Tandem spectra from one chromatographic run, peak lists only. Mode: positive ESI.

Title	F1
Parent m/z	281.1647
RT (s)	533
Product m/z	height
66.0441	1
93.0350	2
121.0287	3
122.0322	3
123.0348	3
149.0227	64
150.0268	81
151.0282	100
205.0813	3
206.0906	7
207.0902	21
239.1504	3
281.1642	22

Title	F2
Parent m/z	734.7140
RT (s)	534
Product m/z	height
59.0634	6
184.0729	13
435.3540	1
437.3656	2
463.3809	4
465.3946	1
491.4064	4
519.4416	3
547.4707	5
633.6383	6
658.6398	1
658.6647	2
717.6209	1
734.7139	100

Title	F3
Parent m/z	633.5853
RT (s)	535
Product m/z	height
252.2677	10
253.2701	8
264.2682	100
265.2719	77
282.2792	16
283.2815	12
368.3861	3
369.3933	4
603.6232	11
615.6236	43
631.6158	3

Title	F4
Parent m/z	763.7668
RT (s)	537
Product m/z	height
59.0626	19
88.1125	19
101.1093	6
184.0722	23
185.0740	10
264.2682	6
392.2451	2
447.3282	2
578.5224	10
658.6516	12
676.6537	4
727.5565	2
761.2281	3
763.7610	100

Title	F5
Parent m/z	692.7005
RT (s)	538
Product m/z	height
59.0635	7
301.1434	20
302.1448	13
317.2844	4
341.3054	8
369.3395	14
391.3233	8
413.2676	51
414.2701	65
577.5286	7
657.5898	21
674.6658	8
675.5935	9
692.7050	100

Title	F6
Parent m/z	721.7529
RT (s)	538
Product m/z	height
59.0627	2
311.2578	3
312.2618	2
339.2896	23
340.2920	22
421.3680	20
422.3732	30
449.3982	2
450.4031	4
604.5401	2
685.6201	2
686.6186	100
704.6245	21
721.7496	5

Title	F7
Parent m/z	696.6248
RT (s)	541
Product m/z	height
397.3321	19
409.3300	6
423.3527	23
425.3685	3
549.4957	2
563.5058	2
577.5167	13
577.5468	2
581.5359	3
591.5383	5
661.6024	26
678.6675	2
679.6058	4
696.6168	100

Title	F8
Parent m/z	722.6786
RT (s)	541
Product m/z	height
59.0619	4
177.1651	2
203.1779	1
245.1892	3
341.2957	2
422.3727	2
423.3594	27
451.3835	5
575.5026	3
646.6590	2
687.6176	25
705.4992	2
705.6265	5
722.6711	100

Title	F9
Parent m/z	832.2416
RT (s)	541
Product m/z	height
184.0755	2
221.0827	4
266.9985	2
281.0512	8
341.0172	3
355.0697	22
400.9807	2
415.0296	1
429.0869	4
503.1127	3
577.1201	1
601.5096	2
772.6077	3
832.2448	100

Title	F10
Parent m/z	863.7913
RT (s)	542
Product m/z	height
545.4578	9
546.4577	17
550.4921	12
563.4678	15
564.4703	28
573.4871	12
574.4915	28
575.5042	21
576.5074	42
592.5026	8
603.5323	9
604.5388	20
810.7053	12
828.7169	100

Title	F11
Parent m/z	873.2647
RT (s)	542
Product m/z	height
59.0623	5
184.0717	12
562.4808	6
573.4886	3
575.5056	4
576.5156	4
601.5333	6
602.5342	3
688.6434	3
786.6000	4
837.6843	4
856.6959	4
867.7119	6
873.2686	100

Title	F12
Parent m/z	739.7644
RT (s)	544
Product m/z	height
88.1131	21
435.3381	1
457.3500	1
487.3810	1
634.6367	2
634.6569	3
652.6641	9
739.7657	100

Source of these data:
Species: Homo sapiens
Genotype: empty vector
Method: positive mode QTOF
Strain: HuH-7_Lok
Material: cells
Time: 24 hours
Treatment: BSA-oleic acid
Medium: delipidated serum DMEM
Dose: 200 uM
Study: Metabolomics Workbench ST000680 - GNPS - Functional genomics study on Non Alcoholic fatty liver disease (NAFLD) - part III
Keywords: Metabolomics Workbench, ST000680, MS analysis
